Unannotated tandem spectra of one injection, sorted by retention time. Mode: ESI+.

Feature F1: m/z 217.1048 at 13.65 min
90.9838   114
217.1029   999

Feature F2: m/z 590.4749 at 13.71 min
119.0873   20
121.1023   20
142.9396   29
164.1501   20
195.0963   23
290.9460   27
310.3050   31
348.2544   28
349.2604   25
511.2929   33
547.0146   23
569.4887   60
587.4996   268
587.5455   229
588.4493   45
588.5004   158
588.5472   139
590.4739   999

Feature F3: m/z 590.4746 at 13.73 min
142.9380   23
175.1459   23
191.1781   20
282.2890   22
310.3111   33
403.3493   21
511.2827   44
524.4589   22
529.2858   23
560.6680   20
571.5281   19
587.4155   47
587.5021   406
587.5436   215
588.5080   138
588.5527   53
588.5930   19
590.4750   999

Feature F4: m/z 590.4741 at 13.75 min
133.1012   30
134.1072   25
142.9389   78
173.0859   22
347.2861   25
457.3629   23
475.3169   29
499.4079   30
511.2678   56
524.4444   23
525.2359   25
551.4756   23
572.5103   24
574.3002   25
587.5061   436
588.4444   34
588.5038   254
590.4741   999

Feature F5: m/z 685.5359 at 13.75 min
101.0688   82
102.1336   26
218.8326   31
223.1293   25
285.2448   25
327.3299   44
402.2583   27
446.3732   37
474.3016   26
549.5170   33
555.3525   32
631.4560   64
682.3771   32
683.3978   37
683.4443   58
683.5197   254
683.9604   39
685.5315   999

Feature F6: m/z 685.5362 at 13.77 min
95.0875   30
129.1021   28
142.9353   36
175.1411   33
217.1950   43
221.1880   44
263.1597   53
285.0855   30
324.2019   71
336.2115   32
396.3119   31
445.3683   68
485.4060   43
611.5143   38
631.4686   54
682.5169   37
683.5219   178
685.5393   999

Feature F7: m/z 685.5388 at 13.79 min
101.0743   72
264.2381   31
267.0960   23
289.2853   26
349.3247   28
363.2771   24
403.1529   25
510.4149   24
531.2983   30
546.4200   53
610.4763   52
628.4240   28
631.4725   51
663.6010   31
682.5390   41
683.3786   24
683.5320   242
685.5374   999

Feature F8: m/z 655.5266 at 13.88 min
111.1189   48
160.9437   50
188.1188   55
193.1161   80
203.0121   59
240.9438   63
243.9847   55
248.1709   65
264.1587   50
317.2189   71
337.1718   50
344.2209   55
350.2171   86
589.4433   61
607.2378   55
652.7213   57
653.5096   978
655.5251   999

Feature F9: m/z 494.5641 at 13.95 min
123.9400   57
132.9793   59
180.1089   65
180.9463   48
190.9784   82
199.9944   42
210.0362   44
242.2853   63
268.1376   80
307.8157   44
308.8065   48
317.7906   54
333.2253   54
343.2324   61
351.2953   63
381.2241   80
492.3279   46
494.5645   999

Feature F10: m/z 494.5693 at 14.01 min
154.9940   32
158.9591   91
184.8928   38
203.0479   53
224.0994   29
268.2919   34
275.2149   42
312.3483   43
313.2853   56
356.9736   29
361.0883   29
366.1965   46
378.8472   35
381.8097   26
451.8417   32
492.2671   40
492.8586   32
494.5722   999

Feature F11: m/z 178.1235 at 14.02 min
89.0605   67
117.9801   117
119.0525   74
145.0876   84
153.9279   57
178.1255   999

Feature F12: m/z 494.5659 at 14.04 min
158.9662   113
180.8874   41
184.8896   28
224.8725   42
240.2689   32
252.0898   30
320.8494   41
327.8672   53
333.1986   65
426.8015   41
451.0074   32
464.7939   30
467.1387   62
477.4742   50
489.7978   76
492.2519   34
492.2959   34
494.5659   999

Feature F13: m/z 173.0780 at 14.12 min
130.0598   126
173.0784   999

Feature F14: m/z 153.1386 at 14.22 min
110.0725   38
153.1390   999

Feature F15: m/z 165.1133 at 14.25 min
83.0655   120
108.0796   196
118.9689   114
119.9764   215
124.0856   632
132.0661   158
149.0671   120
165.1117   999

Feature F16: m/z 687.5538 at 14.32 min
217.1796   41
223.1274   44
263.1592   55
326.2285   53
463.0241   52
488.4252   53
587.4500   52
589.4592   38
617.5115   66
626.4814   77
633.4789   44
656.4759   40
659.3039   63
684.4579   43
684.5501   56
685.4363   55
685.5314   255
687.5521   999

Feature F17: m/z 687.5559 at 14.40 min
173.0957   41
218.0852   30
263.1601   52
346.1947   28
447.3898   29
447.9127   47
477.3203   30
500.8568   33
562.4344   37
649.4689   40
666.7908   33
667.4199   42
684.5652   78
684.6377   68
685.4379   29
685.5496   135
686.0361   48
687.5554   999

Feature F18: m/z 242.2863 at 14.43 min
82.9452   53
85.1008   78
107.9710   127
172.0856   94
184.8876   98
199.0797   98
242.2838   999

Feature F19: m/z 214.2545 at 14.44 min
80.9543   119
90.9811   143
129.0494   143
130.0613   84
173.0978   109
174.1019   242
198.1273   84
214.2543   999

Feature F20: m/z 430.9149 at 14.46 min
90.9770   331
158.9647   159
162.9964   99
165.0935   146
184.8962   69
190.0143   95
205.1215   146
226.9517   999
237.1885   121
308.9496   90
314.9528   103
317.2551   99
344.1836   86
428.2966   263
429.1887   112
429.2446   86
429.2928   121
429.3883   331

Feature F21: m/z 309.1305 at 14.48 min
101.0759   121
153.0505   104
175.0385   108
176.0618   108
184.8873   91
210.1038   87
226.0319   69
228.0714   138
231.1487   82
237.2230   82
240.9461   87
263.0924   48
290.1603   108
307.1748   99
307.2773   108
309.1299   999

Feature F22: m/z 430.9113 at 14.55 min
90.9783   523
111.0456   123
158.9633   480
163.0027   159
177.0159   75
184.8889   119
207.0925   79
216.9242   135
222.9541   75
226.9173   83
226.9513   999
227.9630   95
262.9919   95
297.2318   131
359.1885   79
383.3859   115
429.2604   99
429.3760   262

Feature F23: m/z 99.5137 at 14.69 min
74.9403   25
76.9374   35
79.0006   89
87.0075   44
88.0052   361
97.0118   999
98.0122   79

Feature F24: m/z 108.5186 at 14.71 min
78.9994   237
80.9371   195
82.0143   135
84.0091   313
87.0055   838
88.0061   914
89.0076   339
91.9835   127
96.0113   483
97.0110   432
97.9483   178
98.0158   999
98.9350   254
106.0145   347
107.0171   245

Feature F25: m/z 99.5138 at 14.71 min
74.9399   41
79.0020   96
87.0047   28
88.0060   490
89.0058   28
92.9502   65
96.0098   58
97.0114   999
98.0078   127

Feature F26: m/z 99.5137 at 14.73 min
79.0010   65
87.0048   120
88.0058   259
89.0038   98
92.9504   48
96.0098   67
97.0111   999
98.0101   149

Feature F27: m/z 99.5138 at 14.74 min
77.9999   63
79.0197   50
87.0059   999
88.0059   195
88.0261   95
92.9470   30
96.0108   813
97.0109   606
98.0117   66

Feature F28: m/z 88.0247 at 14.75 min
78.0009   999
82.9995   248
86.0092   446

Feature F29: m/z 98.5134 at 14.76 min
78.0008   51
79.0023   24
82.9983   25
86.0085   93
87.0058   999
88.0042   64
90.9493   40
95.0108   25
96.0104   866
97.0121   112

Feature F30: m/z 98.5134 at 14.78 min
78.0008   35
86.0089   74
87.0062   999
88.0067   40
90.9482   51
95.0119   26
96.0107   716
97.0099   70

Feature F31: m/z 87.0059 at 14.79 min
78.0010   507
84.0153   298
87.0041   999

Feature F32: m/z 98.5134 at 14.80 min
78.0009   106
83.0002   27
86.0079   60
87.0058   952
88.0060   38
90.9475   64
95.0118   42
96.0108   999
97.0119   142

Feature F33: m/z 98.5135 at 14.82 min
78.0011   117
86.0075   157
87.0061   996
88.0053   34
90.9493   39
95.0135   81
96.0108   999

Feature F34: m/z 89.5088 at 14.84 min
78.0022   82
86.0082   114
87.0060   999

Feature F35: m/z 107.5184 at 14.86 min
84.0171   251
86.0076   999
87.0079   454
88.9532   92
89.9547   131
93.0221   334
95.0145   828
96.0086   211
97.9508   92
98.0165   107
99.0146   155
104.0191   123

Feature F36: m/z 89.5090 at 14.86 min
78.0014   46
86.0084   100
87.0060   999

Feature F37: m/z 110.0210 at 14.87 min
78.0010   98
82.9985   23
86.0081   79
87.0061   999
88.0058   24
90.9498   30
95.0139   48
96.0108   798
97.0113   26
98.0157   116
99.0149   391
99.9490   41
100.0144   22
105.0162   70
108.0184   27
110.0209   28

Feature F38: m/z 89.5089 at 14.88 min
78.0010   68
86.0080   108
87.0059   999

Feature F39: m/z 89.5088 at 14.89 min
78.0008   84
86.0085   103
87.0060   999

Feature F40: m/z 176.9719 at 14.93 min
84.9656   266
97.9680   163
104.0545   229
118.9420   252
121.9923   252
128.9508   311
130.9999   999
135.9199   215
136.9305   296
141.9594   207
149.0162   400
150.0654   178
153.9742   281
158.9665   281
159.9736   333
161.0702   163
167.0307   414
176.9739   711

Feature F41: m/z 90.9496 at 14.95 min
78.0009   42
81.9404   32
87.0063   999
88.0080   60
88.0245   41
90.9497   170

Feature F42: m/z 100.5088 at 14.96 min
78.0008   73
79.0012   32
79.0201   44
87.0064   999
88.0069   70
89.0039   48
90.9498   216
96.0107   615
97.0116   184
98.0066   73

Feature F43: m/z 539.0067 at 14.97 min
114.9794   124
307.2473   124
321.7647   152
355.2004   160
456.0962   128
474.1350   132
475.1024   213
478.5637   136
493.1050   249
496.4356   144
507.4984   269
509.9559   225
509.9993   999
510.5083   337
515.7476   128
516.1351   173
519.0076   514
520.7872   205

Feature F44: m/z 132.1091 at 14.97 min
86.0996   999
87.1032   117
90.9064   181
90.9488   609
97.0095   195
99.0142   117
106.0113   156
108.9617   159
109.0267   195
113.9638   868
115.9652   142
116.0016   124
117.9622   128
119.0290   117
120.9658   128
121.9651   120
122.0219   135
127.0037   131

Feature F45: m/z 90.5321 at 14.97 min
76.9337   35
79.0201   44
81.9435   46
86.0086   37
86.8970   36
86.9169   25
87.0062   999
87.0510   29
88.0081   34
88.9526   36

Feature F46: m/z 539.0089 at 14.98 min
335.1687   152
395.4760   106
413.9746   97
466.2497   82
466.9403   82
475.1133   92
492.5341   94
493.1126   92
498.4924   343
499.4920   104
507.4933   179
508.8576   89
509.9998   999
519.0035   483
519.5062   130
520.1376   109
533.9354   97
536.0458   109

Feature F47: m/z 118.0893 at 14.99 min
74.9390   999
76.0055   402
77.9391   454
84.9315   376
85.9461   454
90.9467   467
92.9505   260
94.9444   376
96.9951   337
97.0117   350
98.0252   324
100.9409   350
102.9399   221
107.0265   843
108.0165   233
108.9650   636
114.9752   311
116.0779   467

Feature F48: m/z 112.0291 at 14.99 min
78.0016   61
87.0063   999
88.0060   57
90.9500   88
96.0109   404
97.0116   158
98.0097   68
99.0145   105
99.9479   68
105.0154   24
106.0153   61
107.0140   24
108.9583   29

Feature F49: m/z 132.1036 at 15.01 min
74.9358   104
84.0846   123
85.0854   104
86.0996   999
88.0048   132
90.9044   88
90.9503   523
97.0110   85
106.9670   88
107.0080   104
113.9639   703
115.9658   221
118.9212   95
120.0261   85
121.0341   110
121.9652   85
126.9757   91
132.1066   113

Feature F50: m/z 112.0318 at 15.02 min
78.0019   70
87.0071   999
88.0065   100
90.9499   155
96.0118   496
97.0122   234
98.0113   46
99.0157   97
99.9503   195
100.9466   42
105.0164   47
106.0170   115
109.9445   26

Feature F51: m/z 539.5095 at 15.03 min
223.0521   118
247.9335   134
249.9194   134
320.7539   128
391.1806   118
465.0452   118
475.0888   121
482.8597   115
489.9918   124
493.1272   190
498.4930   452
499.0052   452
499.7347   128
507.5058   999
509.4990   134
510.0152   216
511.2574   128
516.7573   105

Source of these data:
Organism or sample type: Mus musculus
MS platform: maXis
Preparation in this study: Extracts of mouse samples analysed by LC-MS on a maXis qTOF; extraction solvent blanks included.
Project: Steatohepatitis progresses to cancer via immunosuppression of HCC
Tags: HCC, NAFLD, NASH
